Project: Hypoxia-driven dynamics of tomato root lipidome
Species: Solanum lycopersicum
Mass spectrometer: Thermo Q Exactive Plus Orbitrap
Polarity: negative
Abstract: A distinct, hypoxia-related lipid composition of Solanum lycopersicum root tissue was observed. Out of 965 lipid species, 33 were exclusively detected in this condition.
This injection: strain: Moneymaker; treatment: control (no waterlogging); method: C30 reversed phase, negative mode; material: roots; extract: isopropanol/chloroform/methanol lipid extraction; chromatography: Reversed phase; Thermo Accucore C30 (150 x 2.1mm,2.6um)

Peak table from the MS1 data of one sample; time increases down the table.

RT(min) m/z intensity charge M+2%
1.13 243.1600 2.5e5 - -
1.13 423.1638 1.9e5 - -
1.13 356.1715 1.0e5 - -
1.13 269.1759 1.0e5 - -
1.13 329.1973 9.7e4 - -
1.13 285.2071 9.1e4 - -
1.13 287.2227 8.1e4 - -
1.13 277.1445 7.2e4 - -
1.15 571.2548 4.9e5 1 -
1.15 329.1523 4.7e5 - -
1.15 141.0909 4.4e5 - -
1.15 681.2978 4.1e5 1 -
1.15 331.1763 4.0e5 1 -
1.15 435.2235 3.2e5 - -
1.15 392.0933 3.0e5 - -
1.15 457.2231 2.6e5 1 -
1.15 603.3540 2.2e5 - -
1.15 257.1757 2.0e5 - -
1.15 313.1658 2.0e5 1 -
1.15 325.1660 1.7e5 - -
1.15 343.2127 1.7e5 - -
1.15 207.1385 1.6e5 - -
1.15 360.2757 1.5e5 - -
1.15 331.1495 1.4e5 - -
1.15 209.1178 1.3e5 - -
1.15 209.1540 1.3e5 - -
1.15 279.1600 8.8e4 - -
1.15 361.1633 8.7e4 - -
1.15 318.1919 8.5e4 - -
1.15 281.1758 8.3e4 - -
1.15 399.2022 7.9e4 - -
1.15 135.0286 7.6e4 - -
1.15 283.1917 7.5e4 - -
1.15 296.1504 5.7e4 - -
1.18 194.0815 3.5e5 - -
1.18 329.1609 2.8e5 - -
1.18 201.1489 2.5e5 - -
1.18 242.0820 1.7e5 - -
1.18 271.1915 1.6e5 - -
1.18 195.1383 1.5e5 - -
1.18 355.2127 1.2e5 - -
1.18 293.0143 9.5e4 - -
1.18 313.2385 8.0e4 - -
1.18 473.2908 5.6e4 - -
1.21 163.8392 4.6e5 - -
1.21 225.1128 3.4e5 1 -
1.21 122.8969 3.0e5 - -
1.21 197.8072 2.2e5 - -
1.21 195.8101 1.9e5 - -
1.21 243.0327 1.2e5 - -
1.21 288.0309 1.0e5 - -
1.21 215.1647 9.6e4 - -
1.21 418.0406 7.1e4 - -
1.21 278.0253 7.0e4 - -
1.21 118.8984 5.6e4 - -
1.24 113.9248 4.4e5 - -
1.24 301.1656 4.1e5 1 -
1.24 165.8363 3.9e5 - -
1.24 170.8323 2.7e5 - -
1.24 179.8914 2.3e5 - -
1.24 369.1530 2.2e5 - -
1.24 135.8935 2.1e5 - -
1.24 168.8352 1.9e5 - -
1.24 153.8674 1.9e5 - -
1.24 172.8291 1.7e5 - -
1.24 357.2284 1.6e5 1 -
1.24 239.0669 1.4e5 - -
1.24 255.8221 1.3e5 - -
1.24 205.8390 1.3e5 - -
1.24 428.0697 1.2e5 - -
1.24 293.8698 1.1e5 - -
1.24 132.8989 1.1e5 - -
1.24 167.8329 1.1e5 - -
1.24 155.8645 9.8e4 - -
1.24 215.0838 9.7e4 - -
1.24 300.0306 9.0e4 - -
1.24 456.1462 8.9e4 1 -
1.24 175.8652 8.1e4 - -
1.24 169.8330 8.1e4 - -
1.24 165.8935 7.7e4 - -
1.24 293.1397 7.3e4 - -
1.24 312.7690 7.1e4 - -
1.24 314.7662 7.1e4 - -
1.24 144.9161 6.7e4 - -
1.24 169.8625 6.6e4 - -
1.24 321.8142 6.4e4 - -
1.24 277.8748 6.1e4 - -
1.24 293.1008 5.8e4 - -
1.24 255.0328 5.7e4 - -
1.24 410.1406 5.5e4 - -
1.26 394.1869 3.5e5 1 -
1.26 554.1696 2.5e5 1 -
1.26 430.1636 2.4e5 1 -
1.26 130.9276 1.7e5 - -
1.26 163.8963 1.7e5 - -
1.26 237.1494 8.6e4 - -
1.26 173.8682 8.5e4 - -
1.26 181.8885 7.7e4 - -
1.29 131.9143 3.3e5 - -
1.32 394.0792 1.5e5 1 -
